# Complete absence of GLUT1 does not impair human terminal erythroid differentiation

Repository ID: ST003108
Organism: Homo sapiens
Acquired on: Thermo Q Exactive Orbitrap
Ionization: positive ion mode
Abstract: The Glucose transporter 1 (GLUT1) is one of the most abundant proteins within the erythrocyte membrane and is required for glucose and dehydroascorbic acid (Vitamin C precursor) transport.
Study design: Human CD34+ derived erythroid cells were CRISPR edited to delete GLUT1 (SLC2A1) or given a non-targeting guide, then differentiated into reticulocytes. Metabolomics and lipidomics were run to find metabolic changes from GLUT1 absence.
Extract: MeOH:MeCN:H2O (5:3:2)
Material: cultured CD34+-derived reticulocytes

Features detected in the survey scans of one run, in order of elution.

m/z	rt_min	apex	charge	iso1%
79.5203	1.10	1.2e4	-	-
187.0576	1.11	1.1e4	-	-
152.0706	1.11	1.0e4	-	-
173.0784	1.12	6.9e4	-	-
172.1524	1.12	9.8e3	-	-
608.0883	1.12	1.2e5	-	-
204.0866	1.12	8.7e4	-	-
71.0300	1.12	6.6e4	-	-
151.0965	1.12	5.7e4	-	-
630.0705	1.12	3.3e4	-	-
127.0867	1.12	1.2e4	-	-
662.0074	1.12	1.2e4	-	-
162.0761	1.12	1.1e4	-	-
157.0830	1.12	1.1e4	-	-
117.0913	1.12	9.6e3	-	-
212.0431	1.12	9.5e3	-	-
202.1073	1.13	4.8e4	-	-
172.0184	1.13	1.4e4	-	-
189.9622	1.13	1.1e4	-	-
70.9588	1.13	9.3e3	-	-
118.0501	1.14	9.7e3	-	-
89.0716	1.14	8.8e3	-	-
122.0715	1.15	1.7e4	-	-
87.0560	1.15	1.5e4	-	-
126.1028	1.15	1.4e4	-	-
85.0404	1.15	1.1e4	-	-
117.0661	1.15	1.1e4	-	-
118.0688	1.16	1.1e4	-	-
97.1017	1.17	1.7e4	-	-
290.1343	1.17	1.4e4	-	-
66.4917	1.17	1.1e4	-	-
71.5303	1.18	1.0e4	-	-
183.1018	1.18	1.0e4	-	-
82.5378	1.18	1.6e5	-	-
405.0091	1.18	4.4e4	-	-
88.0238	1.18	4.0e4	-	-
176.0133	1.18	1.8e4	-	-
100.0249	1.18	1.7e4	-	-
167.0128	1.18	1.7e4	-	-
584.0883	1.18	1.3e4	-	-
118.9429	1.18	1.2e4	-	-
88.9691	1.18	1.1e4	-	-
156.0421	1.18	1.0e4	-	-
463.1302	1.19	3.0e4	-	-
149.9665	1.19	1.7e4	-	-
151.0755	1.19	1.0e4	-	-
113.9408	1.19	9.7e3	-	-
652.0523	1.19	9.1e3	-	-
155.0703	1.19	7.7e3	-	-
373.0463	1.20	1.3e4	-	-
742.1949	1.20	1.2e4	-	-
71.0864	1.20	8.1e3	-	-
168.0656	1.21	1.5e4	-	-
182.1175	1.21	1.0e4	-	-
293.0250	1.21	1.0e4	-	-
160.9725	1.21	1.0e4	-	-
152.0706	1.21	9.7e3	-	-
167.0705	1.22	8.4e3	-	-
90.0090	1.23	2.5e4	-	-
200.0786	1.23	1.1e4	-	-
122.0966	1.23	9.7e3	-	-
213.1847	1.23	8.7e3	-	-
85.0655	1.23	8.5e4	-	-
83.0395	1.23	1.5e4	-	-
157.0855	1.23	1.2e4	-	-
293.1744	1.23	1.1e4	-	-
324.2165	1.23	9.2e3	-	-
86.5063	1.23	7.9e3	-	-
106.9924	1.24	4.7e4	-	-
190.1437	1.24	2.9e4	-	-
132.0037	1.24	2.3e4	-	-
759.2216	1.24	1.2e4	-	-
276.8965	1.24	1.2e4	-	-
207.9852	1.24	1.0e4	-	-
83.0499	1.24	9.6e3	-	-
173.9848	1.24	9.0e3	-	-
133.1013	1.24	8.8e3	-	-
125.9864	1.25	1.3e5	-	-
130.0081	1.25	9.6e4	-	-
126.9722	1.25	7.7e4	-	-
120.0239	1.25	6.9e4	-	-
110.0091	1.25	6.1e4	-	-
128.0194	1.25	4.9e4	-	-
82.0145	1.25	2.8e4	-	-
122.0195	1.25	2.1e4	-	-
180.9897	1.25	2.0e4	-	-
97.0290	1.25	1.3e4	-	-
195.0998	1.25	1.1e4	-	-
213.1596	1.25	1.1e4	-	-
102.0343	1.25	9.2e3	-	-
135.9700	1.25	9.1e3	-	-
704.2112	1.25	9.0e3	-	-
152.0472	1.25	8.6e3	-	-
150.0445	1.25	8.1e3	-	-
154.9668	1.26	7.1e4	-	-
184.0969	1.26	9.1e3	-	-
91.0065	1.26	7.7e3	-	-
88.1128	1.27	1.2e4	-	-
161.0961	1.27	1.1e4	-	-
150.0141	1.28	1.2e4	-	-
388.0220	1.28	1.1e4	-	-
151.1480	1.28	8.1e3	-	-
378.1326	1.29	2.0e4	-	-
186.1124	1.29	1.3e4	-	-
70.9587	1.29	9.7e3	-	-
188.5015	1.29	8.6e3	-	-
374.9880	1.29	7.7e3	-	-
128.1071	1.30	1.5e4	-	-
113.0907	1.30	9.9e3	-	-
111.0099	1.30	8.7e3	-	-
247.1286	1.31	3.6e4	-	-
140.9855	1.31	1.0e4	-	-
162.9673	1.31	9.3e3	-	-
85.0516	1.32	7.8e3	-	-
148.0185	1.33	1.7e4	-	-
152.0706	1.33	9.3e3	-	-
119.0858	1.34	8.7e3	-	-
84.9604	1.34	7.6e4	-	-
144.9568	1.34	2.5e4	-	-
162.0019	1.34	1.5e4	-	-
72.0287	1.34	1.4e4	-	-
287.8885	1.34	1.2e4	-	-
303.8834	1.34	9.9e3	-	-
91.0549	1.34	9.1e3	-	-
234.9331	1.34	7.4e3	-	-
121.9718	1.35	4.0e4	-	-
102.0135	1.35	3.7e4	-	-
142.9591	1.35	3.0e4	-	-
157.9739	1.35	2.0e4	-	-
98.9562	1.35	1.5e4	-	-
82.0659	1.35	1.1e4	-	-
204.2263	1.35	1.0e4	-	-
129.0527	1.35	7.8e3	-	-
79.0187	1.36	2.1e5	-	-
71.0500	1.36	9.8e3	-	-
324.2165	1.37	8.5e3	-	-
140.0818	1.39	1.8e5	1	8
100.0398	1.39	6.9e4	-	-
72.0691	1.39	1.5e4	-	-
198.0008	1.39	9.8e3	-	-
71.0864	1.39	9.0e3	-	-
100.0636	1.40	2.5e4	-	-
179.0927	1.40	2.1e4	-	-
149.0598	1.40	1.8e4	-	-
85.0404	1.40	1.6e4	-	-
117.0661	1.40	1.5e4	-	-
382.1432	1.40	1.1e4	-	-
102.0344	1.40	1.0e4	-	-
71.5304	1.40	1.4e4	-	-
135.0806	1.40	8.4e3	-	-
593.1569	1.40	7.8e3	-	-
70.5152	1.40	7.5e3	-	-
83.5366	1.41	2.7e4	-	-
126.1028	1.41	1.6e4	-	-
118.0501	1.41	1.3e4	-	-
164.9949	1.41	1.1e4	-	-
112.0066	1.41	9.3e3	-	-
89.0716	1.41	8.8e3	-	-
111.5196	1.41	8.4e3	-	-
120.0810	1.42	2.1e5	1	11
86.0071	1.43	3.2e4	-	-
129.0912	1.43	1.6e4	-	-
299.0615	1.43	1.5e4	-	-
114.0666	1.43	1.3e4	-	-
77.0019	1.43	1.1e4	-	-
155.0702	1.43	9.4e3	-	-
93.6025	1.43	9.0e3	-	-
111.0095	1.43	8.7e3	-	-
122.0715	1.44	1.6e4	-	-
141.0852	1.46	9.1e3	-	-
172.1695	1.47	8.2e3	-	-
160.9721	1.47	7.7e3	-	-
99.5317	1.47	1.5e4	-	-
87.0560	1.47	1.2e4	-	-
116.9665	1.48	6.1e4	-	-
111.0557	1.48	2.4e4	-	-
402.1301	1.48	1.9e4	-	-
205.0859	1.48	1.9e4	-	-
111.0921	1.48	1.7e4	-	-
298.0813	1.48	1.3e4	-	-
299.0790	1.48	1.1e4	-	-
225.0428	1.49	1.6e4	-	-
84.0645	1.49	9.4e3	-	-
91.0282	1.49	8.8e3	-	-
123.0407	1.49	8.7e3	-	-
98.0718	1.50	5.9e4	-	-
241.2160	1.50	1.2e4	-	-
110.0717	1.50	1.1e4	-	-
151.1480	1.50	9.9e3	-	-
234.9562	1.50	9.9e3	-	-
207.9852	1.50	9.4e3	-	-
115.0506	1.50	9.3e3	-	-
215.9116	1.50	7.5e3	-	-
143.9968	1.51	1.9e4	-	-
97.0402	1.51	1.3e4	-	-
138.9860	1.52	3.9e4	-	-
255.2317	1.52	3.4e4	-	-
373.0972	1.52	2.4e4	-	-
115.0756	1.52	2.2e4	-	-
279.0907	1.52	1.4e4	-	-
